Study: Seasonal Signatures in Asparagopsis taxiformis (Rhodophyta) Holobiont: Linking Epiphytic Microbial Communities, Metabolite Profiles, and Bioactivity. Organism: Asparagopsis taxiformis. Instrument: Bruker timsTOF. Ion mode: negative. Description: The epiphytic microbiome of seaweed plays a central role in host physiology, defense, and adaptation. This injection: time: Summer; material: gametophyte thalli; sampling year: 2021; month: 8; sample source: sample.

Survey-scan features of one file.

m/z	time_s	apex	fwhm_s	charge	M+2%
161.8940	723	1.3e3	14	-	-
237.8713	725	3.8e3	17	-	-
160.8927	725	2.8e3	16	-	-
158.8931	725	1.3e3	12	-	-
162.8933	726	3.7e3	18	-	-
234.8722	726	3.4e3	16	-	-
159.8936	726	2.6e3	21	-	-
164.8963	726	1.7e3	22	-	-
486.0600	726	1.5e3	15	-	-
196.9032	727	3.2e3	90	-	-
216.9341	727	2.8e3	16	-	-
322.8977	727	2.4e3	16	-	-
458.8265	728	2.3e3	47	-	-
417.8611	730	1.8e3	25	-	-
328.8899	730	1.6e3	15	-	-
534.8218	730	1.5e3	17	-	-
628.7710	730	1.4e3	18	-	-
362.8900	731	2.2e3	23	-	-
256.9268	731	1.9e3	15	-	-
394.8518	731	1.5e3	23	-	-
498.8190	731	1.4e3	22	-	-
665.7799	731	1.3e3	7	-	-
141.0168	732	4.9e3	109	-	-
176.8952	732	3.6e3	76	-	-
204.9131	732	2.2e3	67	-	-
640.7823	732	1.7e3	21	-	-
347.8865	733	4.8e3	23	-	-
824.7245	733	2.8e3	23	-	-
428.8609	733	2.6e3	18	-	-
310.8776	733	2.5e3	48	-	-
244.9057	733	2.3e3	66	-	-
564.7914	733	2.0e3	25	-	-
416.8990	733	1.9e3	32	-	-
579.8123	733	1.8e3	7	-	-
381.8755	733	1.6e3	25	-	-
522.8054	733	1.6e3	32	-	-
166.9574	733	1.5e3	36	-	-
612.7967	734	5.2e3	25	-	-
367.8827	734	3.8e3	24	-	-
546.8246	734	2.9e3	27	-	-
540.8218	734	2.1e3	25	-	-
178.9029	734	1.9e3	57	-	-
375.8704	734	1.8e3	17	-	-
368.8841	734	1.7e3	36	-	-
468.8528	734	1.6e3	17	-	-
408.8552	734	1.5e3	22	-	-
559.8153	734	1.3e3	12	-	-
506.8319	735	6.8e3	28	-	-
376.9068	735	2.9e3	39	-	-
482.8702	735	1.6e3	13	-	-
350.8697	736	3.4e3	45	-	-
270.9423	736	2.2e3	69	-	-
580.8127	736	1.6e3	24	-	-
456.8042	736	1.5e3	24	-	-
375.8553	736	1.4e3	16	-	-
184.9677	736	1.3e3	18	-	-
646.7862	736	1.2e3	16	-	-
140.9782	738	4.0e3	41	-	-
416.8416	738	3.4e3	35	-	-
162.9601	739	4.0e3	41	-	-
434.8552	739	3.0e3	41	-	-
226.8302	739	2.7e3	57	-	-
118.9269	739	2.7e3	48	-	-
384.8760	739	2.4e3	28	-	-
718.7603	739	1.9e3	24	-	-
474.8482	739	1.6e3	31	-	-
632.7940	739	1.3e3	11	-	-
244.8747	740	3.4e3	41	-	-
456.8341	740	2.7e3	37	-	-
556.7963	740	1.4e3	26	-	-
114.9341	741	4.6e3	44	-	-
390.8317	741	2.0e3	34	-	-
670.7567	741	1.5e3	14	-	-
246.9425	742	2.2e3	40	-	-
396.8616	742	1.1e3	8	-	-
310.9351	743	2.3e3	50	-	-
204.9708	744	1.7e3	35	-	-
476.8360	744	1.5e3	27	-	-
328.8887	744	1.4e3	7	-	-
436.8435	745	2.3e3	41	-	-
410.8598	745	1.2e3	7	-	-
192.9114	746	1.7e3	58	-	-
272.8832	747	4.8e3	86	-	-
350.8392	747	1.8e3	32	-	-
370.8725	749	2.6e3	59	-	-
198.9363	749	1.6e3	12	-	-
142.9960	749	1.3e3	21	-	-
284.8672	750	2.1e3	43	-	-
184.9681	751	1.4e3	8	-	-
195.9058	752	4.9e3	96	-	-
158.9436	753	1.9e3	70	-	-
304.9005	756	2.0e3	35	-	-
330.8798	757	1.9e3	48	-	-
264.9083	762	3.1e3	88	-	-
224.9157	764	3.0e3	75	-	-
394.8506	768	1.2e3	8	-	-
198.9364	769	1.7e3	23	-	-
204.9702	772	1.2e3	7	-	-
172.9577	775	1.9e3	62	-	-
260.8924	775	1.8e3	51	-	-
134.9731	780	1.5e3	34	-	-
176.9357	789	1.6e3	41	-	-
204.9133	791	1.3e3	10	-	-
217.0030	798	1.8e3	55	-	-
204.9706	805	1.5e3	37	-	-
436.8430	807	1.2e3	15	-	-
222.9151	808	2.6e3	52	-	-
376.9065	810	1.7e3	24	-	-
226.8302	813	1.4e3	12	-	-
350.8389	813	1.4e3	25	-	-
246.9423	813	1.3e3	24	-	-
328.8806	814	2.2e3	51	-	-
456.8344	814	1.3e3	13	-	-
506.8315	815	2.1e3	28	-	-
270.9425	816	1.6e3	22	-	-
434.8478	816	1.3e3	13	-	-
310.9347	817	1.3e3	20	-	-
440.8604	818	2.7e3	36	-	-
416.8411	818	2.0e3	37	-	-
284.8675	819	2.0e3	35	-	-
394.8508	819	1.9e3	50	-	-
310.8775	820	2.4e3	39	-	-
299.0441	822	4.4e3	14	-	-
343.0627	822	2.4e3	9	-	-
301.0518	823	5.9e3	11	-	-
144.9648	823	4.1e3	15	-	-
339.0025	823	3.0e3	10	-	-
407.0157	823	2.8e3	11	-	-
512.9802	823	2.4e3	8	-	-
341.0449	823	2.2e3	11	-	-
321.0805	823	2.1e3	9	-	-
472.9881	823	1.7e3	8	-	-
367.0240	824	1.1e3	5	-	-
220.1465	825	4.0e3	7	-	-
315.1581	825	3.8e3	6	-	-
244.9059	828	2.4e3	46	-	-
161.1004	828	1.9e3	12	-	-
156.9210	829	2.0e3	38	-	-
184.9678	829	1.3e3	17	-	-
244.8749	830	3.9e3	34	-	-
166.9573	830	1.6e3	22	-	-
392.8550	830	1.5e3	15	-	-
138.9104	831	3.1e3	37	-	-
204.9132	831	2.9e3	43	-	-
237.0990	831	1.9e3	8	-	-
352.8626	832	2.8e3	40	-	-
178.9030	832	2.7e3	39	-	-
288.8876	833	1.3e3	12	-	-
270.9426	833	1.2e3	13	-	-
226.8307	834	1.4e3	13	-	-
508.0548	835	1.5e3	20	-	-
277.1841	836	5.6e3	7	-	-
544.9665	836	4.6e3	5	-	-
292.1922	837	3.9e3	7	-	-
328.1683	837	2.5e3	5	-	-
206.1552	838	2.7e3	5	-	-
118.9268	838	2.4e3	59	-	-
286.8908	838	2.3e3	44	-	-
291.1997	839	3.8e3	7	-	-
246.8983	841	3.0e3	33	-	-
311.1684	841	2.9e3	6	-	-
180.9259	841	1.9e3	33	-	-
305.2154	842	2.7e3	7	-	-
325.1843	846	5.6e3	6	-	-
136.8917	846	1.7e3	30	-	-
311.1173	846	1.3e3	13	-	-
274.1809	850	2.1e3	5	-	-
337.2052	852	2.6e3	4	-	-
359.2617	852	1.8e3	23	-	-
429.2466	853	2.8e3	54	-	-
339.2358	854	2.4e3	40	-	-
357.2464	854	1.7e3	30	-	-
489.2682	854	1.4e3	16	-	-
473.2816	855	4.0e3	5	-	-
381.2313	855	2.0e3	4	-	-
156.9546	855	1.2e3	11	-	-
199.1700	858	4.1e3	6	-	-
325.3112	859	4.5e3	26	-	-
383.1741	860	2.8e3	16	-	-
327.1794	860	1.8e3	19	-	-
521.2193	861	1.4e3	28	-	-
467.2302	862	3.0e3	41	-	-
174.8410	862	1.7e3	44	-	-
441.2622	862	1.6e3	20	-	-
331.2866	863	1.8e3	27	-	-
534.3533	863	1.8e3	28	-	-
789.5280	863	1.5e3	14	-	-
391.3104	864	1.6e3	25	-	-
218.8307	864	1.2e3	7	-	-
587.3385	865	2.6e3	33	1	57
225.1858	865	2.4e3	5	-	-
704.2980	865	1.2e3	11	-	-
691.2862	866	5.9e3	34	1	-
510.3639	866	5.8e3	31	-	-
702.5953	866	4.8e3	34	-	-
642.5752	866	3.8e3	30	1	-
449.2939	866	2.6e3	29	-	-
216.8329	866	2.2e3	31	-	-
813.5717	866	2.0e3	40	1	-
519.3901	867	5.8e3	23	1	-
